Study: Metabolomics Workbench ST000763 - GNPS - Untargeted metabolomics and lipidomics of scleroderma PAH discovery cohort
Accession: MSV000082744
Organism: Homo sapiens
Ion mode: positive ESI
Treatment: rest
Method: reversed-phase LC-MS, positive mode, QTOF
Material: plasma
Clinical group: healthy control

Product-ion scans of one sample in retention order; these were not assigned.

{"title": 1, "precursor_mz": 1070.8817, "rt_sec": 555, "msms": [[413.266, 4744], [680.617, 5264], [1070.871, 10000]]}

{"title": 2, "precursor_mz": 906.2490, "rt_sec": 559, "msms": [[147.065, 59], [207.030, 85], [221.084, 263], [266.995, 83], [281.050, 317], [295.102, 123], [341.017, 342], [355.069, 1005], [400.979, 67], [415.038, 96], [429.087, 1477], [489.051, 52], [503.109, 155], [889.210, 51], [889.237, 71], [906.254, 10000]]}

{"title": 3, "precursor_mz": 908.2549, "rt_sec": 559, "msms": [[207.035, 86], [221.082, 143], [222.085, 73], [223.086, 60], [266.999, 70], [281.047, 199], [282.054, 71], [283.050, 74], [295.101, 61], [337.270, 76], [341.016, 239], [343.017, 110], [355.069, 579], [356.066, 225], [357.073, 300], [415.031, 95], [429.084, 562], [430.089, 276], [431.086, 640], [505.110, 88], [573.481, 75], [597.485, 1965], [599.497, 999], [611.456, 116], [613.461, 69], [613.481, 97], [680.607, 63], [891.245, 61], [891.703, 710], [908.252, 10000]]}

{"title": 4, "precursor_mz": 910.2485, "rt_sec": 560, "msms": [[184.074, 138], [207.030, 163], [221.090, 120], [281.054, 124], [283.050, 237], [337.275, 127], [341.019, 115], [355.070, 321], [356.058, 135], [356.075, 122], [357.063, 205], [359.073, 144], [429.086, 162], [430.099, 253], [431.086, 728], [432.087, 369], [433.081, 173], [593.282, 202], [597.486, 868], [598.489, 3101], [599.498, 1467], [600.501, 1610], [601.517, 452], [612.464, 120], [613.489, 160], [614.474, 394], [817.506, 191], [831.527, 186], [863.583, 183], [892.706, 1501], [893.642, 289], [893.705, 765], [893.747, 110], [910.253, 10000]]}

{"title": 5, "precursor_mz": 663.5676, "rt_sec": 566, "msms": [[147.115, 352], [161.130, 277], [247.238, 255], [277.219, 1378], [287.272, 266], [295.227, 3105], [369.352, 8340], [495.259, 907], [551.327, 1055], [562.406, 832], [576.415, 1082], [607.382, 1186], [663.563, 10000]]}

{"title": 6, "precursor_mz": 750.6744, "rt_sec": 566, "msms": [[88.113, 1763], [369.360, 65], [451.379, 401], [463.366, 68], [477.392, 358], [479.409, 320], [491.391, 75], [493.419, 95], [493.437, 113], [495.441, 80], [505.431, 193], [521.449, 176], [535.468, 68], [540.541, 73], [549.489, 2106], [550.556, 111], [563.508, 142], [577.523, 80], [609.518, 67], [650.692, 103], [651.692, 167], [690.572, 71], [715.585, 205], [715.652, 72], [732.721, 132], [733.695, 110], [733.775, 128], [750.664, 10000]]}

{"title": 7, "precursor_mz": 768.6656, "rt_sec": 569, "msms": [[88.115, 264], [121.099, 258], [149.127, 552], [151.079, 1176], [163.151, 239], [165.095, 542], [184.071, 2183], [191.104, 518], [273.251, 232], [310.313, 1779], [341.298, 260], [361.269, 1024], [397.296, 373], [465.394, 303], [467.394, 405], [468.417, 507], [469.413, 761], [471.415, 712], [477.458, 307], [495.441, 574], [496.453, 418], [497.431, 313], [521.463, 428], [523.462, 1179], [550.493, 659], [551.480, 440], [579.534, 846], [627.521, 796], [627.538, 3101], [646.725, 357], [732.711, 380], [732.740, 507], [750.730, 770], [751.644, 3578], [751.721, 385], [768.671, 10000]]}

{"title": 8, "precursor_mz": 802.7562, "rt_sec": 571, "msms": [[184.072, 316], [261.215, 167], [284.288, 153], [311.256, 189], [502.491, 250], [503.399, 298], [504.505, 282], [505.426, 790], [507.439, 1570], [517.425, 499], [519.436, 147], [520.507, 1228], [521.453, 126], [522.522, 2279], [531.433, 537], [538.516, 519], [540.532, 943], [543.434, 481], [545.452, 406], [546.521, 136], [548.533, 237], [557.455, 208], [559.469, 337], [561.480, 131], [564.531, 204], [571.458, 259], [573.491, 626], [585.484, 395], [587.498, 503], [599.511, 118], [601.515, 554], [767.660, 187], [784.582, 172], [784.750, 1845], [785.652, 851], [802.757, 10000]]}

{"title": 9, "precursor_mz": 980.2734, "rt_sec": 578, "msms": [[207.029, 127], [221.081, 312], [281.052, 605], [295.105, 113], [341.025, 191], [355.072, 439], [415.033, 137], [429.091, 1055], [503.104, 809], [655.475, 134], [655.502, 153], [822.669, 107], [872.658, 132], [895.678, 408], [898.696, 223], [962.822, 92], [963.724, 3044], [980.277, 10000]]}

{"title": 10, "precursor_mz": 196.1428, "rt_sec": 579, "msms": [[69.964, 1077], [71.942, 1063], [73.032, 800], [95.023, 376], [102.131, 389], [112.051, 3125], [113.951, 9399], [137.029, 451], [137.109, 1653], [154.060, 598], [154.100, 1769], [154.978, 10000], [179.087, 1031]]}

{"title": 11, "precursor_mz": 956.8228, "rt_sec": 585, "msms": [[59.065, 55], [88.114, 638], [100.115, 53], [871.683, 181], [873.696, 71], [874.696, 1147], [898.690, 200], [939.737, 89], [956.816, 10000]]}

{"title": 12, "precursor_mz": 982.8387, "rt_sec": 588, "msms": [[88.075, 61], [88.114, 507], [100.113, 78], [685.576, 78], [824.686, 136], [897.685, 1223], [900.711, 1967], [919.598, 120], [924.700, 679], [924.729, 345], [938.672, 157], [947.777, 73], [965.694, 207], [965.730, 422], [965.756, 145], [982.835, 10000]]}

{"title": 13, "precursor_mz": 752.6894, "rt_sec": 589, "msms": [[88.114, 1970], [89.116, 106], [133.099, 145], [361.266, 104], [361.282, 129], [392.310, 111], [467.407, 318], [471.299, 61], [479.392, 61], [479.414, 260], [507.420, 63], [507.443, 284], [535.461, 97], [579.537, 67], [611.536, 173], [653.608, 143], [685.667, 110], [692.538, 147], [717.583, 75], [717.685, 150], [752.686, 10000]]}

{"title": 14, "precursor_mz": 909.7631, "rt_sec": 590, "msms": [[59.063, 556], [597.485, 100], [599.501, 124], [824.676, 1466], [827.681, 52], [877.725, 51], [909.760, 10000]]}

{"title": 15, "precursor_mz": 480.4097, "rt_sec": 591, "msms": [[88.114, 10000], [89.116, 3948], [90.120, 396]]}

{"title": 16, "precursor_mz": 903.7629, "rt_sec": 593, "msms": [[59.064, 529], [100.114, 1002], [101.115, 402], [102.129, 10000], [103.087, 316], [103.132, 1359], [573.491, 333], [576.503, 404], [886.705, 582], [900.713, 582]]}

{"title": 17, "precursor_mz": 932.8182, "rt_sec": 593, "msms": [[88.113, 615], [599.495, 156], [635.507, 148], [847.673, 272], [849.682, 170], [850.688, 3633], [874.694, 461], [915.742, 295], [932.810, 10000]]}

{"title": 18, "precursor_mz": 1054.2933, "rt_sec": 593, "msms": [[184.073, 170], [207.031, 83], [221.082, 204], [281.048, 475], [295.100, 77], [341.017, 229], [355.071, 1005], [369.119, 125], [415.039, 163], [429.088, 616], [503.107, 436], [577.124, 241], [1037.248, 237], [1037.283, 75], [1050.892, 51], [1054.287, 10000]]}

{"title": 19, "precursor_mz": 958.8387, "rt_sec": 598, "msms": [[88.113, 621], [637.514, 486], [873.688, 316], [875.706, 497], [876.710, 10000], [900.718, 336]]}

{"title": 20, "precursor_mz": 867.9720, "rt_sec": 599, "msms": [[88.114, 3364], [89.116, 1603], [116.144, 2033], [311.267, 1998], [563.790, 1792], [564.802, 2690], [568.490, 2699], [579.509, 2724], [579.540, 6813], [580.536, 10000], [586.489, 3656], [587.575, 2744], [612.868, 4202], [850.732, 1101]]}

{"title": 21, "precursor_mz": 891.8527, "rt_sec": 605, "msms": [[88.114, 10000], [89.117, 1281], [575.503, 507], [576.506, 1130], [577.518, 2982], [578.520, 5864], [603.536, 656], [604.536, 1614], [874.753, 882]]}

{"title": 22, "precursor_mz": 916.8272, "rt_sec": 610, "msms": [[88.114, 1625], [100.114, 118], [264.270, 132], [603.533, 795], [605.548, 3530], [612.604, 178], [615.496, 134], [899.764, 770], [916.819, 10000]]}

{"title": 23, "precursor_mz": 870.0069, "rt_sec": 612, "msms": [[88.114, 917], [264.255, 1588], [265.265, 9549], [587.587, 3552], [588.618, 2370], [589.576, 9490], [599.513, 7177], [782.541, 5463], [855.751, 10000]]}

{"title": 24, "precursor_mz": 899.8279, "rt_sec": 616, "msms": [[243.211, 579], [261.222, 1009], [262.226, 445], [263.238, 352], [265.253, 357], [289.253, 352], [337.274, 404], [339.290, 1330], [340.294, 788], [549.487, 691], [550.491, 1073], [574.490, 312], [575.502, 2520], [576.506, 4038], [577.518, 846], [578.521, 1456], [597.486, 529], [598.490, 1097], [599.501, 6051], [600.504, 8834], [601.517, 4889], [602.520, 7496], [603.533, 5201], [604.535, 7979], [625.518, 1997], [626.521, 4339], [627.534, 532], [628.537, 1294], [654.553, 316], [864.750, 1987], [882.758, 10000], [896.907, 638]]}

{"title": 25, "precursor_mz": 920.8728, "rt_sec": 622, "msms": [[88.114, 504], [102.129, 351], [613.891, 2768], [614.891, 7701], [615.893, 10000], [616.898, 2804]]}

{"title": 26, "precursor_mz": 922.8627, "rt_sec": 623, "msms": [[549.486, 5127], [575.504, 4112], [577.515, 10000], [601.517, 4355], [613.881, 3074], [615.894, 3953], [616.893, 3958], [617.897, 3844], [618.618, 4015], [623.515, 9328], [625.516, 1731], [634.867, 3833], [649.526, 7925], [651.558, 3533], [677.569, 2238], [905.749, 3431]]}

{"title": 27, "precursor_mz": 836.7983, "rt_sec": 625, "msms": [[537.486, 8908], [549.487, 1824], [551.503, 2146], [563.502, 10000], [565.517, 906], [577.518, 7172], [591.534, 1164]]}

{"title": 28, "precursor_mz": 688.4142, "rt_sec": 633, "msms": [[89.063, 626], [133.087, 765], [135.117, 308], [161.132, 842], [369.354, 10000], [503.301, 2233]]}

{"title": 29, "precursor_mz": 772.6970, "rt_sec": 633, "msms": [[83.085, 99], [100.112, 2301], [184.070, 95], [343.191, 351], [344.202, 257], [370.348, 253], [772.694, 10000]]}

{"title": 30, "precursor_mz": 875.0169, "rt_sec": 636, "msms": [[575.500, 10000], [577.517, 7813], [601.515, 9530], [603.531, 1523], [857.756, 1320]]}

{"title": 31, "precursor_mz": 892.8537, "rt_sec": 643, "msms": [[323.094, 479], [563.501, 822], [575.381, 865], [577.516, 7397], [578.519, 1551], [579.523, 1674], [590.521, 865], [591.527, 2344], [592.534, 4164], [593.542, 10000], [594.550, 696], [595.554, 551], [603.529, 550], [604.536, 2157], [605.539, 2443], [606.547, 421], [607.557, 901], [617.540, 390], [618.550, 1463], [619.561, 7750], [621.578, 410], [633.580, 425], [827.660, 2567], [857.702, 2583], [875.717, 665], [875.798, 440]]}

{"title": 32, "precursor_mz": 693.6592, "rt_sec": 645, "msms": [[161.132, 316], [369.350, 8169], [370.354, 10000]]}

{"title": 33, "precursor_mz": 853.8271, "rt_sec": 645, "msms": [[551.501, 2192], [552.504, 5840], [579.531, 4286], [580.536, 10000]]}

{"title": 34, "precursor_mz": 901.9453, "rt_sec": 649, "msms": [[252.269, 381], [577.514, 367], [578.520, 685], [580.535, 335], [599.504, 519], [600.501, 877], [600.600, 315], [601.511, 5537], [602.518, 10000], [602.621, 4955], [603.532, 2296], [604.536, 5146], [604.645, 504], [628.520, 453], [814.632, 357], [866.746, 511], [884.774, 2413], [884.872, 1922]]}

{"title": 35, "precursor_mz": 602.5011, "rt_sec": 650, "msms": [[88.114, 5195], [95.085, 253], [252.269, 7702], [542.488, 606], [602.510, 10000]]}

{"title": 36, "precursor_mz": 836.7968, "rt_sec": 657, "msms": [[184.074, 600], [493.416, 294], [535.509, 459], [537.522, 4514], [551.499, 643], [563.539, 8779], [565.546, 1166], [565.569, 493], [577.514, 1359], [591.569, 749], [619.602, 375], [647.642, 267], [776.591, 654], [801.839, 452], [819.775, 1423], [836.799, 10000]]}

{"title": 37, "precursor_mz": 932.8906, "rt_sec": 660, "msms": [[575.500, 370], [577.516, 2101], [603.532, 4468], [605.547, 3870], [631.563, 4549], [633.578, 10000], [635.593, 533], [659.594, 2773], [915.830, 696]]}

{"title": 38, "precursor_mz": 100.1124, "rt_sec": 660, "msms": [[53.042, 374], [55.058, 10000], [83.088, 7417], [100.115, 7686]]}

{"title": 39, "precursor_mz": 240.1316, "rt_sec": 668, "msms": [[84.084, 501], [85.040, 5289], [88.114, 745], [114.030, 481], [115.016, 411], [127.087, 10000], [139.049, 332], [139.084, 837], [149.022, 605], [153.105, 934], [155.122, 309], [156.075, 689], [157.135, 360], [157.970, 396], [164.081, 390], [177.054, 622], [180.977, 2023], [195.118, 621], [198.088, 1474], [198.120, 888], [198.162, 507]]}

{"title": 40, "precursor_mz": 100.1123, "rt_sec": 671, "msms": [[53.042, 395], [55.058, 10000], [83.088, 7837], [100.114, 8179]]}
